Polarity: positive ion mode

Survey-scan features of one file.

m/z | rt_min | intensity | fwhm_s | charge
275.005 | 2.78 | 2.1e1 | 4 | -
143.115 | 2.78 | 1.8e1 | 4 | -
242.148 | 2.79 | 3.7e1 | 3 | -
449.215 | 2.82 | 1.5e1 | 4 | -
186.954 | 2.82 | 2.7e1 | 9 | -
346.190 | 2.83 | 2.1e1 | 3 | -
159.027 | 2.84 | 3.9e1 | 8 | -
275.016 | 2.85 | 2.2e1 | 3 | -
254.077 | 2.85 | 2.1e1 | 4 | -
186.946 | 2.85 | 1.7e1 | 6 | -
132.097 | 2.86 | 4.1e1 | 3 | -
189.116 | 2.87 | 6.4e1 | 3 | -
128.948 | 2.89 | 3.9e1 | 12 | -
288.185 | 2.89 | 3.1e1 | 4 | -
816.399 | 2.89 | 1.7e1 | 3 | -
231.167 | 2.90 | 7.3e1 | 5 | -
344.177 | 2.90 | 2.4e1 | 3 | -
168.059 | 2.93 | 4.9e1 | 3 | -
229.147 | 2.93 | 4.6e1 | 5 | -
328.192 | 2.93 | 2.6e1 | 4 | -
417.216 | 2.95 | 1.6e1 | 3 | -
113.961 | 2.99 | 5.1e1 | 77 | -
146.058 | 3.02 | 3.4e1 | 3 | -
158.959 | 3.04 | 8.3e1 | 17 | -
141.953 | 3.04 | 3.3e1 | 10 | -
206.038 | 3.06 | 3.3e1 | 2 | -
253.113 | 3.09 | 7.8e1 | 3 | -
916.188 | 3.09 | 2.3e1 | 3 | -
254.109 | 3.09 | 1.8e1 | 2 | -
116.067 | 3.10 | 1.9e1 | 5 | -
757.157 | 3.11 | 6.8e1 | 3 | -
758.170 | 3.11 | 3.4e1 | 3 | -
186.952 | 3.11 | 2.8e1 | 7 | -
111.016 | 3.11 | 2.6e1 | 17 | -
265.152 | 3.12 | 6.8e1 | 2 | -
887.206 | 3.15 | 1.8e1 | 3 | -
141.957 | 3.15 | 3.6e1 | 19 | -
294.139 | 3.15 | 1.6e1 | 5 | -
146.056 | 3.20 | 6.6e1 | 3 | -
192.059 | 3.20 | 2.8e1 | 4 | -
